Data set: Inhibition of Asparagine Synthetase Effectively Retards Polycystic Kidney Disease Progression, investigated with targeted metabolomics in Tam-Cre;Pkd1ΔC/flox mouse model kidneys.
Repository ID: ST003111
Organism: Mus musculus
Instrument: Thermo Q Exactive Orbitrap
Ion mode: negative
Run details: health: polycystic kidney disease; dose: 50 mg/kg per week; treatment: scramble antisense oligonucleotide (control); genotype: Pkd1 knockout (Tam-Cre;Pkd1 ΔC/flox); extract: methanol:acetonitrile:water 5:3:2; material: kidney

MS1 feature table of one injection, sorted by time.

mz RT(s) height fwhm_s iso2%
750.544 178 9.9e4 17 -
501.398 178 7.1e4 6 -
538.387 178 6.8e4 2 -
325.079 179 2.2e5 4 -
337.311 179 1.4e5 4 -
927.525 179 7.3e4 5 -
741.527 179 7.3e4 5 -
794.529 179 8.3e4 6 -
328.232 179 7.2e4 6 -
83.025 179 3.4e5 3 -
341.270 180 4.4e5 2 -
899.565 180 1.1e5 5 -
108.423 180 1.0e5 2 -
144.923 180 7.1e4 6 -
840.576 180 4.5e5 17 -
499.364 180 2.7e5 2 -
671.565 180 1.0e5 2 -
679.547 180 8.4e4 5 -
243.124 180 7.9e4 6 -
547.422 180 7.8e4 3 -
761.581 180 7.6e4 3 -
171.066 180 7.0e4 18 -
439.379 181 7.9e4 7 -
725.493 181 6.7e4 2 -
405.304 181 7.9e4 4 -
783.519 181 6.7e4 2 -
126.965 181 6.5e5 9 -
99.926 181 4.0e5 3 -
242.176 181 1.4e5 3 -
389.335 181 1.2e5 15 -
487.419 181 8.6e4 7 -
112.988 181 1.6e5 4 -
207.106 181 1.6e5 5 -
819.595 181 1.5e5 13 -
375.278 181 1.0e5 2 -
237.099 181 1.0e5 11 -
866.591 181 9.7e4 4 -
766.539 181 8.6e4 4 -
134.897 181 8.1e4 5 -
741.527 181 7.4e4 3 -
240.077 181 7.3e4 14 -
227.093 181 6.9e4 5 -
366.222 182 1.6e5 3 -
97.328 182 1.4e5 2 -
213.150 182 7.9e4 11 -
375.309 182 6.9e4 2 -
159.939 182 7.7e5 1 -
134.866 183 1.9e5 21 -
306.201 183 7.8e4 9 -
790.533 183 6.6e4 6 -
419.337 183 8.6e4 3 -
171.048 183 6.7e4 5 -
808.513 183 6.5e4 3 -
135.895 183 4.0e5 15 -
789.592 184 1.2e5 2 -
561.438 184 5.2e5 3 -
99.926 184 4.2e5 1 -
429.213 184 3.7e5 3 -
613.560 184 2.1e5 3 -
323.220 184 8.4e4 2 -
299.259 184 7.2e4 3 -
661.527 184 6.9e4 2 -
65.059 184 6.5e5 3 -
291.210 184 3.0e5 2 39
161.914 184 2.8e5 40 -
65.170 184 2.1e5 3 -
337.236 184 2.0e5 3 -
317.251 184 1.5e5 2 -
614.358 184 1.2e5 6 -
106.041 184 1.2e5 2 -
588.528 184 1.1e5 2 -
862.433 184 8.5e4 5 -
807.602 184 7.9e4 3 -
355.158 184 2.1e5 2 -
495.318 185 3.1e5 3 -
562.440 185 1.8e5 3 -
315.254 185 1.1e5 3 -
393.296 185 1.8e5 17 -
132.923 185 1.0e5 3 -
395.293 185 9.4e4 3 -
596.348 185 8.5e4 5 -
808.605 185 6.8e4 2 -
99.926 185 4.1e5 2 -
229.108 185 1.1e5 12 -
588.539 185 1.0e5 2 -
115.921 185 8.0e4 5 -
592.323 185 7.1e4 3 -
107.923 185 2.8e5 2 -
797.534 185 2.2e5 5 -
137.892 185 1.8e5 5 -
653.459 185 1.3e5 6 -
152.002 185 1.2e5 1 -
366.220 185 9.8e4 3 -
537.489 185 8.8e4 2 -
513.366 185 8.1e4 12 -
138.890 185 7.3e4 3 -
169.051 186 6.9e4 6 -
180.034 186 3.0e5 44 -
97.328 186 1.2e5 4 -
375.310 186 9.0e4 1 -
327.180 186 7.8e4 4 -
377.236 187 5.3e5 2 -
755.641 187 3.9e5 2 16
327.254 187 2.5e5 2 -
317.225 187 2.3e5 2 -
528.310 187 1.6e5 5 -
389.331 187 1.3e5 12 -
363.252 187 1.2e5 2 -
137.987 187 8.0e4 8 -
68.061 187 7.5e4 2 -
70.312 187 7.4e4 1 -
927.526 187 7.2e4 6 -
821.566 187 7.1e4 11 -
443.356 187 3.7e5 2 -
736.492 187 2.4e5 14 -
587.453 187 2.1e5 2 -
521.334 187 1.4e5 2 -
67.950 187 1.7e5 2 -
563.504 187 1.7e5 2 -
84.009 187 8.0e4 27 -
319.222 187 7.8e4 2 -
156.945 188 4.3e5 12 -
325.275 188 7.1e4 2 -
116.926 188 6.1e5 3 -
353.200 188 7.6e4 4 -
133.992 188 7.6e4 18 -
843.594 188 7.2e4 20 -
855.595 188 6.7e4 9 -
816.576 189 5.3e5 26 -
106.041 189 4.2e5 2 -
520.394 189 3.6e5 15 -
450.297 189 7.3e4 5 -
701.594 189 2.1e5 19 -
97.328 189 1.3e5 2 -
375.277 189 6.8e4 5 -
538.377 189 6.6e4 4 -
78.919 189 5.6e5 15 -
117.932 189 1.5e5 1 -
85.030 189 6.8e4 4 -
261.985 190 8.2e4 11 -
403.306 190 7.1e4 2 -
417.322 190 2.0e5 3 -
221.082 190 7.3e4 9 -
307.264 190 7.4e5 2 -
535.413 190 1.7e5 13 -
393.278 190 9.7e4 3 -
828.575 190 7.6e4 5 -
900.505 190 6.6e4 8 -
913.581 191 2.0e5 7 -
417.205 191 1.1e5 2 -
637.560 191 1.0e5 4 -
242.176 191 8.1e4 16 -
83.025 191 5.1e5 1 -
389.292 191 2.9e5 6 -
375.278 191 7.4e4 11 -
241.108 191 6.6e4 2 -
106.041 191 8.1e5 2 -
99.926 191 4.2e5 4 -
136.863 191 1.3e5 4 -
241.072 191 8.4e4 4 -
99.020 191 6.6e4 4 -
126.965 192 6.9e5 14 -
539.326 192 7.3e4 7 -
315.145 192 6.7e4 3 -
241.217 192 6.6e4 9 -
763.511 192 5.1e5 37 -
429.213 192 4.2e5 1 -
392.309 192 3.6e5 18 -
789.527 192 3.4e5 27 -
830.592 192 1.7e5 12 -
854.591 192 1.1e5 14 -
371.138 192 1.1e5 2 -
486.273 192 1.0e5 3 -
793.535 192 1.0e5 2 -
266.151 192 8.9e4 10 -
459.351 192 8.8e4 10 -
355.285 192 8.4e4 2 -
341.196 192 7.7e4 11 -
464.315 192 7.6e4 3 -
612.385 192 7.4e4 4 -
787.533 192 7.2e4 2 -
389.293 193 3.0e5 3 -
313.079 193 1.9e5 3 -
136.863 193 1.6e5 2 -
99.926 193 3.8e5 3 -
866.591 193 6.8e4 10 -
669.459 194 8.0e4 3 -
397.254 194 7.9e4 14 -
599.544 194 4.7e5 3 -
431.356 194 1.2e5 3 -
743.641 194 6.6e4 3 -
365.237 194 8.4e4 4 -
892.607 195 8.0e4 2 -
185.118 195 7.3e4 11 -
593.373 196 4.3e5 25 -
844.607 196 3.7e5 6 -
433.333 196 1.1e5 2 -
899.493 196 1.0e5 5 -
352.207 196 8.3e4 2 -
828.575 196 7.8e4 3 -
333.280 196 7.6e4 2 -
473.385 196 4.4e5 33 -
389.293 196 2.8e5 11 -
485.271 196 2.7e5 16 -
792.532 196 2.2e5 7 -
841.579 196 2.1e5 6 -
764.514 196 1.6e5 7 -
737.496 196 1.4e5 4 -
487.268 196 1.4e5 6 -
534.355 196 1.1e5 2 -
450.297 196 1.0e5 4 -
790.531 196 9.6e4 5 -
114.020 196 9.5e4 16 -
309.174 196 7.7e4 7 -
863.436 196 7.1e4 9 -
453.395 196 6.8e4 2 -
126.936 196 6.6e4 12 -
83.025 196 7.7e5 1 -
106.041 196 4.7e5 1 -
452.278 196 6.6e4 11 -
704.569 197 7.1e4 11 -
403.306 197 2.4e5 2 -
738.507 197 1.1e5 6 -
306.196 197 8.7e4 3 -
366.217 197 7.3e4 6 -
393.278 197 5.2e5 2 38
68.996 197 2.5e5 49 -
521.387 197 9.1e4 2 -
100.926 197 7.1e4 22 -
101.934 197 6.6e4 3 -
173.046 197 4.7e5 37 -
585.360 197 7.4e4 3 -
171.048 198 7.0e4 10 -
536.406 198 7.7e4 15 -
118.933 199 8.0e5 3 -
97.328 199 9.8e4 5 -
538.377 199 9.1e4 3 -
513.365 199 7.4e4 5 -
83.025 199 4.1e5 1 -
600.547 199 2.5e5 2 -
117.933 199 1.2e5 2 -
547.422 199 6.8e4 4 -
575.453 199 6.7e4 2 -
743.641 199 8.2e4 2 -
80.975 199 7.6e4 12 -
431.356 200 1.4e5 2 -
599.544 200 5.8e5 2 -
365.237 200 1.4e5 2 -
99.926 200 4.2e5 6 -
157.123 200 1.2e5 3 -
201.113 201 6.9e4 8 -
333.280 201 7.1e4 2 -
101.934 201 6.5e4 6 -
241.072 202 9.9e4 2 -
344.175 202 9.1e4 8 -
146.912 202 6.7e4 6 -
83.058 202 3.0e5 7 -
847.443 202 2.0e5 7 -
112.988 202 1.4e5 5 -
721.502 202 1.1e5 2 61
83.169 202 9.6e4 7 -
103.040 202 6.8e4 8 -
459.351 202 6.6e4 4 -
295.264 202 1.9e5 3 -
359.296 202 1.6e5 2 -
865.579 202 8.0e4 6 -
892.607 202 7.5e4 8 -
143.035 202 6.9e4 3 -
592.323 202 6.7e4 4 -
750.527 203 1.4e5 5 -
848.446 203 1.0e5 4 -
196.028 203 9.5e4 3 -
352.206 203 7.1e4 6 -
614.358 203 1.1e5 6 -
201.958 204 3.9e5 2 -
136.863 204 1.0e5 2 -
430.215 204 7.6e4 5 -
133.052 204 6.8e4 2 -
202.958 204 6.6e4 2 -
83.025 204 6.3e5 3 -
106.041 204 5.7e5 1 -
366.217 204 9.9e4 2 -
127.040 204 8.0e4 8 -
248.582 205 1.5e5 2 -
342.173 205 1.0e5 12 -
99.926 205 4.1e5 2 -
137.892 205 2.2e5 14 -
669.298 205 1.1e5 6 -
536.406 205 8.1e4 3 -
135.895 205 7.1e5 18 -
443.242 205 1.5e5 21 -
403.289 205 7.8e4 6 -
241.108 205 7.8e4 4 -
742.538 205 7.1e4 3 -
223.028 205 8.1e5 2 -
91.022 205 8.5e4 2 -
185.118 205 7.1e4 11 -
240.081 206 8.8e4 3 -
83.025 207 4.0e5 1 -
99.926 207 4.1e5 5 -
237.099 207 9.4e4 10 -
366.217 207 8.2e4 2 -
803.197 207 5.1e5 4 55
166.040 207 4.9e5 4 -
224.028 207 3.8e5 4 -
149.010 207 3.7e5 3 -
132.900 207 3.0e5 9 -
91.022 207 2.2e5 2 -
314.077 207 1.9e5 4 -
387.097 207 1.7e5 3 -
589.336 207 1.5e5 13 -
297.047 207 1.4e5 3 -
88.130 207 1.3e5 4 -
819.595 207 1.1e5 2 -
844.563 207 8.6e4 6 -
679.547 207 8.4e4 6 -
300.102 207 7.8e4 2 -
741.527 207 7.3e4 7 -
271.119 207 6.6e4 12 -
820.562 207 9.9e4 6 -
225.062 207 9.8e4 4 -
88.352 207 7.8e4 4 -
115.921 207 7.4e4 8 -
817.535 207 7.0e4 15 -
817.212 208 1.3e5 3 48
876.128 208 6.6e4 4 -
80.917 208 5.6e5 12 -
275.054 208 5.5e5 26 -
91.022 208 1.8e5 1 -
588.341 208 1.4e5 11 -
419.151 208 2.5e5 24 -
225.025 209 1.8e5 4 -
423.384 209 7.5e4 2 -
155.866 209 7.1e4 12 -
295.264 209 6.7e4 2 -
309.174 209 8.5e4 9 -
78.919 209 6.0e5 7 -
106.041 209 4.6e5 3 -
421.148 209 1.4e5 5 -
478.294 209 9.7e4 5 -
213.150 209 6.8e4 7 -
429.213 210 3.8e5 2 -
277.051 210 2.8e5 25 -
677.550 210 2.7e5 10 -
369.301 210 2.6e5 2 -
91.022 210 1.3e5 2 -
342.173 210 1.1e5 3 -
112.988 210 1.1e5 1 -
573.310 210 8.6e4 3 -
794.548 210 8.4e4 3 -
831.595 210 6.9e4 3 -
587.339 210 2.8e5 38 -
339.327 210 1.0e5 4 -
740.524 210 1.0e5 3 -
771.516 210 8.0e4 4 -
297.120 210 6.6e4 17 -
78.919 211 5.0e5 3 -
114.020 211 9.2e4 10 -
138.890 211 7.8e4 12 -
99.926 211 3.7e5 2 -
287.994 211 7.8e4 2 -
199.007 211 6.9e4 5 -
774.537 212 5.0e5 8 -
366.222 212 2.9e5 16 -
467.287 212 2.5e5 21 -
429.213 212 2.4e5 1 -
486.274 212 8.7e4 4 -
126.936 212 7.6e4 11 -
97.328 212 6.9e4 3 -
536.407 212 6.8e4 2 -
116.925 212 3.1e5 4 -
147.959 212 1.6e5 21 -
112.988 212 1.2e5 2 -
136.863 212 1.0e5 2 -
446.170 212 7.4e4 4 -
83.025 213 5.2e5 1 -
106.041 213 5.0e5 1 -
126.965 213 6.4e5 3 -
389.293 214 1.3e5 4 -
136.863 214 1.1e5 2 -
342.173 214 1.1e5 6 -
158.944 214 6.7e4 3 -
99.926 215 4.3e5 3 -
325.311 215 6.6e4 4 -
389.296 215 9.1e4 4 -
389.292 216 1.6e5 9 -
571.326 216 7.9e4 3 -
585.360 216 7.7e4 7 -
146.912 216 8.5e4 5 -
99.926 217 6.1e5 3 -
116.920 217 1.2e5 3 -
513.365 217 9.2e4 11 -
115.921 217 7.9e4 3 -
108.423 217 7.1e4 3 -
217.854 217 4.6e5 85 -
115.921 217 8.8e4 7 -
227.202 217 8.0e4 5 -
301.129 217 7.6e4 5 -
850.560 217 7.4e4 4 -
200.986 217 6.8e4 8 -
